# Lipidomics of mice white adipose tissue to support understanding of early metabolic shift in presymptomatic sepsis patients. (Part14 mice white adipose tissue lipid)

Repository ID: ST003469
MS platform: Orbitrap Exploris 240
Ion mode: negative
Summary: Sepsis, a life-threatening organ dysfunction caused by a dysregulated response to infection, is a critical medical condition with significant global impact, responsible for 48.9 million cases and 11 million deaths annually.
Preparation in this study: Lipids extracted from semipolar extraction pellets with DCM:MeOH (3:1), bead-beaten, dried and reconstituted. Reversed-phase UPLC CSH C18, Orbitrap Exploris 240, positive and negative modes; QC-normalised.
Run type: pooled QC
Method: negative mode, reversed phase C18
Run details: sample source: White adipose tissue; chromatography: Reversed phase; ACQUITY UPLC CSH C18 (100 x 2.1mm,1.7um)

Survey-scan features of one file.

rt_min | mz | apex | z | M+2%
0.73 | 267.002 | 3.4e5 | - | -
0.74 | 351.034 | 1.5e6 | 1 | 43
0.74 | 433.006 | 1.4e6 | 1 | 26
0.74 | 363.042 | 9.4e5 | - | -
0.74 | 420.250 | 8.1e5 | - | -
0.74 | 374.245 | 7.4e5 | - | -
0.74 | 323.970 | 5.9e5 | - | -
0.74 | 353.014 | 5.8e5 | - | -
0.74 | 451.930 | 5.2e5 | 1 | 75
0.74 | 443.899 | 3.8e5 | - | -
0.74 | 520.268 | 3.5e5 | - | -
0.75 | 317.037 | 3.7e6 | 1 | 15
0.75 | 373.042 | 2.4e6 | 1 | 15
0.75 | 538.061 | 1.4e6 | 1 | 64
0.75 | 574.038 | 1.2e6 | 1 | -
0.75 | 203.087 | 9.3e5 | - | -
0.75 | 569.210 | 8.3e5 | - | -
0.75 | 325.184 | 7.8e5 | 1 | -
0.75 | 253.145 | 7.6e5 | - | -
0.75 | 335.117 | 7.2e5 | - | -
0.75 | 361.063 | 7.0e5 | - | -
0.75 | 209.155 | 6.1e5 | - | -
0.75 | 282.995 | 6.1e5 | - | -
0.75 | 339.074 | 5.2e5 | - | -
0.75 | 421.226 | 4.3e5 | - | -
0.75 | 339.200 | 3.6e5 | - | -
0.75 | 529.166 | 3.6e5 | - | -
0.76 | 227.005 | 3.2e6 | - | -
0.76 | 224.027 | 2.7e6 | 1 | -
0.76 | 357.013 | 2.6e6 | 1 | 20
0.76 | 375.024 | 1.8e6 | 1 | 18
0.76 | 576.035 | 1.4e6 | 1 | 29
0.76 | 447.063 | 8.0e5 | 1 | -
0.76 | 433.964 | 7.6e5 | 1 | -
0.76 | 321.982 | 7.4e5 | - | -
0.76 | 240.059 | 6.0e5 | - | -
0.76 | 429.050 | 5.9e5 | 1 | -
0.76 | 338.984 | 4.2e5 | - | -
0.76 | 327.034 | 4.1e5 | - | -
0.76 | 339.056 | 3.7e5 | - | -
0.76 | 563.110 | 3.5e5 | - | -
0.77 | 459.980 | 1.5e6 | 1 | -
0.77 | 503.085 | 1.2e6 | 1 | 27
0.77 | 381.986 | 7.8e5 | - | -
0.77 | 241.056 | 6.0e5 | - | -
0.77 | 405.010 | 5.0e5 | - | -
0.78 | 431.028 | 3.7e6 | 1 | 17
0.78 | 608.036 | 3.3e6 | 1 | 31
0.78 | 449.951 | 1.6e6 | 1 | 43
0.78 | 530.043 | 8.9e5 | 1 | -
0.78 | 265.148 | 7.8e5 | - | -
0.78 | 686.033 | 7.4e5 | - | -
0.78 | 423.936 | 6.9e5 | - | -
0.78 | 371.958 | 6.6e5 | - | -
0.78 | 427.032 | 4.9e5 | - | -
0.78 | 517.986 | 4.7e5 | 1 | -
0.78 | 553.963 | 4.5e5 | - | -
0.78 | 441.919 | 4.2e5 | - | -
0.78 | 377.947 | 4.2e5 | - | -
0.78 | 328.956 | 4.1e5 | - | -
0.78 | 744.000 | 4.0e5 | 1 | -
0.78 | 303.002 | 3.6e5 | - | -
0.78 | 396.959 | 3.5e5 | - | -
0.79 | 301.006 | 2.4e6 | - | -
0.79 | 363.924 | 2.3e6 | 1 | 58
0.79 | 461.019 | 1.6e6 | - | -
0.79 | 505.048 | 1.1e6 | 1 | 22
0.79 | 479.943 | 9.6e5 | - | -
0.79 | 758.052 | 6.4e5 | 1 | -
0.79 | 490.993 | 6.2e5 | - | -
0.79 | 668.002 | 6.2e5 | 1 | 44
0.79 | 507.025 | 5.9e5 | 1 | -
0.79 | 302.005 | 3.9e5 | - | -
0.79 | 399.035 | 3.7e5 | - | -
0.79 | 437.061 | 3.7e5 | - | -
0.81 | 568.014 | 1.6e6 | 1 | 50
0.81 | 549.090 | 1.4e6 | 1 | -
0.81 | 299.150 | 7.1e5 | - | -
0.81 | 444.988 | 5.8e5 | 1 | -
0.81 | 463.912 | 5.6e5 | - | -
0.82 | 565.013 | 6.9e5 | 1 | 27
0.82 | 523.970 | 3.8e5 | - | -
0.83 | 285.065 | 2.9e6 | - | -
0.83 | 818.110 | 2.9e6 | 1 | -
0.83 | 419.958 | 2.7e6 | 1 | 45
0.83 | 429.987 | 1.6e6 | 1 | 11
0.83 | 603.991 | 1.3e6 | 1 | 83
0.83 | 283.066 | 1.1e6 | - | -
0.83 | 622.052 | 9.8e5 | - | -
0.83 | 451.016 | 6.9e5 | - | -
0.83 | 612.023 | 5.9e5 | 1 | -
0.83 | 286.065 | 5.1e5 | - | -
0.83 | 389.076 | 4.7e5 | - | -
0.83 | 596.053 | 4.7e5 | - | -
0.83 | 583.937 | 4.3e5 | 1 | 76
0.83 | 417.046 | 3.8e5 | - | -
0.83 | 567.100 | 3.6e5 | - | -
0.83 | 674.030 | 3.5e5 | - | -
0.83 | 367.987 | 3.5e5 | - | -
0.83 | 444.040 | 3.5e5 | - | -
